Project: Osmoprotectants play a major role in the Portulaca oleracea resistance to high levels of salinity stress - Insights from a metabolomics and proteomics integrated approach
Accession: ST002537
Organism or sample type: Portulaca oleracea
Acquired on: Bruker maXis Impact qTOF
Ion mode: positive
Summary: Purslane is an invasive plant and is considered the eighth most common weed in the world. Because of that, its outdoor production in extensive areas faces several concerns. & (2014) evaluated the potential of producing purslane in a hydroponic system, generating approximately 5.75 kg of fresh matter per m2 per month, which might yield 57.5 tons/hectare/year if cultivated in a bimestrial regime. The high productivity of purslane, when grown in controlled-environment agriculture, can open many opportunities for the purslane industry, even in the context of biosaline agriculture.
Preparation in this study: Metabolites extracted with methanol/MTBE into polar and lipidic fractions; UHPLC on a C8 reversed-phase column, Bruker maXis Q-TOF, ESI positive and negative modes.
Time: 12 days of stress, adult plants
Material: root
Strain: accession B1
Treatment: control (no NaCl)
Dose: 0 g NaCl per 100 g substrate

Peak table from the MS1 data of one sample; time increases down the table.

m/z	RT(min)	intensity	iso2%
828.7	16.46	8.2e2	-
362.9	16.47	1.3e3	-
587.4	16.47	1.0e3	-
563.6	16.47	9.6e2	-
360.3	16.47	8.6e2	-
955.2	16.47	8.2e2	-
294.9	16.47	2.5e3	-
409.4	16.47	1.9e3	-
307.2	16.48	2.0e3	-
715.6	16.48	1.1e3	-
301.1	16.48	8.9e2	-
409.4	16.50	2.0e3	-
293.2	16.51	1.2e3	-
867.6	16.51	1.1e3	-
920.7	16.52	1.8e3	-
410.4	16.52	1.0e3	-
720.2	16.52	1.0e3	-
809.7	16.52	1.0e3	-
797.7	16.52	1.2e3	-
904.7	16.52	1.1e3	-
430.9	16.52	9.2e2	-
681.5	16.52	8.6e2	-
441.3	16.52	8.6e2	-
378.9	16.53	8.4e2	-
843.7	16.54	2.3e3	-
522.6	16.54	8.7e2	-
836.3	16.54	8.4e2	-
759.2	16.55	1.2e3	-
731.6	16.56	1.9e3	-
327.2	16.56	1.3e3	-
430.2	16.56	8.6e2	-
797.7	16.57	1.2e3	-
409.4	16.57	2.4e3	-
758.9	16.57	9.4e2	-
301.1	16.57	8.4e2	-
827.7	16.58	1.6e3	-
783.8	16.58	9.8e2	-
873.8	16.58	9.5e2	-
739.5	16.58	9.2e2	-
307.2	16.59	1.9e3	-
